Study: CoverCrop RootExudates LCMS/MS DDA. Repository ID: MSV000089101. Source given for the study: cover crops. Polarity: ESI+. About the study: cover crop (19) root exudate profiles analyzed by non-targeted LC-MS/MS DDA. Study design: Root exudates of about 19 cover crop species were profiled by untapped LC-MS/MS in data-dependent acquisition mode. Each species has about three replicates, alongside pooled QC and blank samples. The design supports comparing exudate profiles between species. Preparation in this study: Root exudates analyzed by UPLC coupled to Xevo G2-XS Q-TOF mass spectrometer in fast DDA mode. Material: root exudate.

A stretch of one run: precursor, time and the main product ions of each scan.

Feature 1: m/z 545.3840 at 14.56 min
467.161 100
353.184 88
454.287 79
504.230 77
499.170 71
464.947 56
181.989 53

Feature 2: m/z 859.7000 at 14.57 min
271.269 100
637.612 74
704.861 68
339.008 51
740.193 51
813.625 49
625.190 40
253.959 38

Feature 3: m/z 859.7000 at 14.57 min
859.702 100
637.223 5
376.877 4
247.056 4
844.686 4
665.889 3
774.285 3
611.577 3
659.521 3
812.624 3
117.065 3
518.546 3
813.607 3

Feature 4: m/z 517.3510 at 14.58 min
254.966 100
274.267 96
438.332 93
364.976 85
464.382 85
399.108 74
444.263 70
231.092 67

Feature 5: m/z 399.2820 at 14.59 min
341.279 100
89.056 65
389.888 43
183.062 35
249.152 35
125.002 33
381.293 33
118.972 32
145.055 32
223.096 32
317.068 32
121.101 30
382.216 30

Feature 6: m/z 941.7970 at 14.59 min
941.793 100
860.926 7
310.213 6
307.117 5

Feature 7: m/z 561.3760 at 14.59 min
385.200 100
313.227 62
380.193 62
317.027 53

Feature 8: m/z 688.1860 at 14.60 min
344.025 100
221.089 70
358.067 68
432.117 54
433.089 43
448.134 43
208.034 32
429.085 25
281.227 24
133.087 23
588.973 23
345.012 22
432.091 22
266.997 21
359.064 21
406.311 21
449.110 21
661.408 21
688.188 21
282.049 20
298.100 20
343.017 20

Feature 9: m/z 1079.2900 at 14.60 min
1020.936 100
1046.731 88
829.327 55
1015.812 34
763.583 28
927.488 27

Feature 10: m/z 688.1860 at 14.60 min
433.093 100
343.013 85
357.065 59
678.092 45
360.069 35
99.120 30
604.934 30
358.080 29
283.056 28
223.079 27
276.098 27
503.311 27
147.075 25
295.050 25
265.166 24
401.259 23
661.423 23
359.065 22
432.088 22
457.280 22
531.396 22
646.991 21

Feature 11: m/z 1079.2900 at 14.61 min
646.706 100
676.127 100
976.478 95
979.860 91
359.964 86
649.433 86
1038.983 86

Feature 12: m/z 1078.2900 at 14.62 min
1078.294 100
698.778 11
450.124 10
693.340 9
371.101 7
1020.886 7
1057.461 6
216.947 5
817.998 5
357.070 5
433.082 5
356.063 5
1038.959 5

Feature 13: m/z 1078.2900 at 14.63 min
1078.283 100
359.081 10
742.606 5
1034.761 5
447.122 4
518.938 3
1031.929 3
579.123 3
508.118 2
706.039 2
1042.415 2
925.370 2
491.380 2
593.419 2
608.072 2

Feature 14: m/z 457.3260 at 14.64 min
260.118 100
401.290 81
284.155 77
100.111 61
247.035 61
211.029 58
275.117 58
275.233 58

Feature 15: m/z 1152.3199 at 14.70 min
550.947 100
307.087 65
645.015 56

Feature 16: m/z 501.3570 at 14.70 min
501.356 100
295.177 59
207.038 28
135.086 26
216.924 22
144.109 21
297.177 19
269.133 17
375.221 15
417.114 15

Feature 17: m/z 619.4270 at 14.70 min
619.432 100
347.269 16
506.364 12
295.114 10
579.217 10
365.218 8
507.132 8
433.205 7
271.061 7

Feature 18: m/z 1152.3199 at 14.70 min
355.071 100
614.137 63
949.715 57
399.085 54
902.115 54
373.095 51
621.488 51

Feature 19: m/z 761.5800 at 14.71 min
155.189 100
230.155 73
283.049 72
707.741 71
674.653 43
231.093 39
521.047 34
163.078 33
297.218 33
438.282 32
389.257 30
642.499 30
671.472 30
116.993 27
343.009 27
642.456 27
281.052 24
341.021 24
371.112 24
223.060 23
344.029 23
355.060 23

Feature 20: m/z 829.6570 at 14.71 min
659.543 100
745.642 64
448.185 45
787.990 41
249.184 36
668.010 36
776.416 36
769.559 34
745.559 33

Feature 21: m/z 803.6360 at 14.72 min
803.638 100
270.178 4
574.538 3
519.366 3
616.513 2
718.842 2
729.570 2
486.081 2
519.824 2
575.497 2

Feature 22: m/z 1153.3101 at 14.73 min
1153.297 100
538.358 8
701.078 8
601.452 6
607.740 6
607.029 6
804.826 6
1093.035 6
1087.201 5

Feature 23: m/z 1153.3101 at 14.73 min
1153.295 100
435.074 4
1065.123 4
693.460 3

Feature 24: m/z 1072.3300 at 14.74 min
371.107 100
445.124 44
372.111 32
429.101 31
281.050 29
446.122 25
355.069 25
355.079 19
429.081 18
446.138 17
371.128 16
503.132 13
578.118 11
430.090 11
1037.284 10
371.084 8
519.132 8
445.147 8
503.109 8
519.147 8
369.128 7
505.129 7

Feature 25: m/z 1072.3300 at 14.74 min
371.103 100
355.074 54
445.119 51
281.053 23
429.093 20
503.124 18
445.140 18
372.107 16
429.114 16
446.130 15
1072.315 15
504.116 14
503.092 11
373.119 7
221.098 7
221.086 7
519.147 6
373.098 6
505.122 6
372.117 5
429.075 5
743.002 5

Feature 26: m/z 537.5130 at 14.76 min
282.279 100
299.305 43
282.292 35
283.282 21
283.291 19
281.297 18
383.188 12
300.314 11
254.245 11
254.258 8
300.329 7
149.074 6
271.274 5
310.310 5
450.956 5
271.285 4
414.815 4
496.304 4
328.335 4
282.051 4
283.330 4
300.301 3

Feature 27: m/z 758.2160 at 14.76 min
281.055 100
429.090 71
355.069 62
503.112 50
221.092 44
430.088 37
281.046 35
758.222 28
341.017 23
282.044 23
415.043 23
415.057 21
416.029 17
295.115 17
504.114 16
283.052 15
369.130 13
652.379 11
221.080 11
369.115 10
475.018 10
563.073 10

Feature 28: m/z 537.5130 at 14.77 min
282.278 100
299.308 98
281.295 42
310.322 21
254.245 14
283.280 13
327.341 13
81.073 12
282.307 9
309.331 8
300.302 7
343.015 6
454.966 6
283.041 5
452.199 5
456.961 5
245.108 4
253.266 4
299.803 4
310.301 4
328.331 4
451.281 4

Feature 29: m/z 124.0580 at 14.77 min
83.061 100
107.062 58
107.070 38
66.043 18
93.058 14
67.029 13
84.043 13

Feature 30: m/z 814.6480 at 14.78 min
814.644 100
699.632 8
515.289 7
769.478 7
558.423 6
221.078 5
355.072 5
695.482 5
796.585 5

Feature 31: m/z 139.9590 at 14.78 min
100.076 100
80.975 26
98.991 14
80.971 13
98.058 8
98.984 5

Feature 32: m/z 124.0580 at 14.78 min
83.061 100
83.056 23
84.042 12
108.056 10
107.063 9
107.078 7

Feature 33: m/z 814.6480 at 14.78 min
814.654 100
345.237 5
407.206 5
619.458 5
407.289 4
504.076 4
355.062 3
658.484 3
755.650 3
769.486 3

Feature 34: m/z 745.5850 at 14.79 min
745.593 100
701.475 13
195.101 8
731.461 6
342.108 4
324.823 3
446.081 3
724.202 3
547.316 3
699.390 3
359.667 3
468.379 3
550.042 3
195.093 3

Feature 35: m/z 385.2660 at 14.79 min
104.110 100
222.131 54
274.125 54
123.034 51
207.137 51
313.198 51
225.025 49
285.096 49
288.812 46

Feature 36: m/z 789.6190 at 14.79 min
789.627 100
450.005 9
774.752 9
630.569 6
519.441 5
735.749 4
773.556 4
689.953 3
489.924 3
411.344 3
574.381 3
651.422 3
726.522 3
133.087 3
501.367 3
561.378 3
786.788 3
111.081 3

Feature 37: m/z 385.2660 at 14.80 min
204.081 100
265.125 82
191.034 51
299.125 49
220.147 43
277.141 43
207.132 36
124.045 33
240.141 33
296.136 33
193.124 31
349.201 29

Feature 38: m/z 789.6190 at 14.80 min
789.628 100
657.461 7
576.980 3
549.181 3
629.549 2

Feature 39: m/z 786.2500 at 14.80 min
786.261 100
295.207 63
756.099 58
533.335 53
230.214 47
433.694 42

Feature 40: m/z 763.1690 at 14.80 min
283.058 100
442.140 56
356.072 45
435.087 37
343.008 30
504.119 29
517.008 29
329.146 27
389.253 27
679.468 27
681.516 27
723.329 26
372.115 25

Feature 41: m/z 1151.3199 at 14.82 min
1151.318 100
1105.252 10
54.075 8
895.308 6
804.893 6
431.098 5
1110.943 5
1104.970 5
374.114 5
431.084 5
619.292 5
631.246 5

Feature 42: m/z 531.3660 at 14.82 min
132.996 100
372.189 59
311.005 56
476.284 49
484.356 49
490.964 49

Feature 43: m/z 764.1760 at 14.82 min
764.186 100
281.064 15
692.129 15
697.999 13
534.233 12
505.094 10
285.047 10
655.982 9
552.108 9
616.964 8
646.386 8
509.126 8
283.255 7
584.599 7
750.915 7

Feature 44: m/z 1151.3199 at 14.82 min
433.226 100
730.803 74
830.589 71
389.118 65
507.100 62
812.021 62
359.078 59
466.205 59
795.189 59
1032.816 59
1137.043 56
371.097 53
897.965 53
1007.971 53

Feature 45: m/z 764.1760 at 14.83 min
764.185 100
229.005 5
297.109 5
281.044 5
167.069 4
233.114 4
429.282 4
433.080 4

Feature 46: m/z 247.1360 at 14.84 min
124.089 100
148.092 32
107.062 10
83.067 8
141.013 7
125.095 7
149.097 6
165.038 4
201.048 3
83.061 3
191.002 2
207.031 2
83.055 2
108.062 2
189.106 2

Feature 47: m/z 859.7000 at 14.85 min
775.984 100
818.979 85
798.924 62
559.421 55
614.031 55
653.475 51
211.090 47
295.219 45
513.216 43
539.471 40
442.309 38
575.388 38
775.662 38

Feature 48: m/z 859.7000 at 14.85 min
859.702 100
423.170 3
323.021 3
442.304 3
461.852 3
198.123 2
723.909 2
245.076 2
496.108 2
523.376 2
796.193 2
843.608 2

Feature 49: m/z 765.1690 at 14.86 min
765.174 100
241.082 6
564.554 5
436.325 4
533.899 4
419.041 3
107.968 3
503.108 3
281.057 3
493.399 3
227.129 3
615.403 3
738.518 3
147.062 3
682.939 3
298.113 2

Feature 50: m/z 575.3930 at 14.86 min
275.197 100
210.997 43
245.118 25
440.264 23
534.972 23
130.975 22
299.123 20

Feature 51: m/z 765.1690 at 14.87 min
765.174 100
641.086 4
546.054 4
241.195 3
556.005 2
753.532 2
324.329 2
467.379 2
724.994 2

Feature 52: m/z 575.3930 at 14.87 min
373.113 100
549.260 91
64.981 78

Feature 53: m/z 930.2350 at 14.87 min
930.229 100
927.731 4
739.803 3
895.903 3
334.974 3
681.968 2
885.561 2
449.111 2
333.149 2
735.490 2
912.796 2
841.732 2
843.893 2
267.155 2
665.014 2

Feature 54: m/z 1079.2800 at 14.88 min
1079.265 100
866.829 6
863.854 4
1076.932 4
626.537 3
1034.279 3
505.136 3
755.047 3
1038.732 3

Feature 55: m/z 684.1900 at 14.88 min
429.088 100
355.073 51
341.013 30
221.081 19
431.103 16
221.093 13
342.030 12
295.098 12
356.082 11
207.026 11
430.084 10
417.059 9
227.073 8
295.112 8
385.174 6
447.118 5
267.002 5
222.091 5
400.999 5
431.083 5
281.074 4
326.007 4

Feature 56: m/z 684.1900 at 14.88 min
429.089 100
355.071 61
429.102 40
341.025 35
341.011 29
221.087 28
415.042 19
267.013 16
208.039 16
356.072 16
599.286 15
222.086 14
603.413 10
430.104 9
571.443 9
281.065 8
372.110 8
580.263 8
431.083 8
147.068 8
459.293 8
281.054 7

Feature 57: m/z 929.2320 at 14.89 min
929.225 100
431.095 1
730.661 1
372.114 1
506.119 1
445.119 1
447.118 1
824.727 1
590.423 1
899.565 1
275.232 1
371.108 1
373.092 1
396.761 1
430.074 1
622.957 1
800.435 1

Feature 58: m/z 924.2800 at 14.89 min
371.101 100
445.116 59
355.074 39
429.099 35
445.130 24
372.099 15
429.081 12
297.092 11
281.053 10
431.103 9
430.105 6
356.086 6
519.140 5
221.084 5
295.102 5
356.062 4
891.250 4
431.088 4
430.060 3
924.275 3
430.075 3
889.673 3

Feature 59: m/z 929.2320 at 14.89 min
929.228 100
448.131 1
590.399 1
371.105 1
889.838 1
431.095 1

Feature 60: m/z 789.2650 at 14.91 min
756.523 100
743.531 95
559.088 51
715.036 43
457.260 42
706.983 38
279.113 34
221.093 32
505.350 31
303.099 28
408.268 28
603.367 28
664.001 28
669.489 28
716.622 28

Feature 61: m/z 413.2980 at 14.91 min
235.142 100
287.122 96
343.145 96
398.240 96
205.126 92
158.966 81
313.102 73
73.050 69
112.109 69
209.122 69
396.188 69

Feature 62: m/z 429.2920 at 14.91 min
73.050 100
213.169 88
130.060 56

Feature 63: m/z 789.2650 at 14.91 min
750.031 100
744.445 52
189.050 42
505.334 38
425.010 36
483.088 31
723.948 31
706.915 27
502.077 26
395.157 25
621.055 23
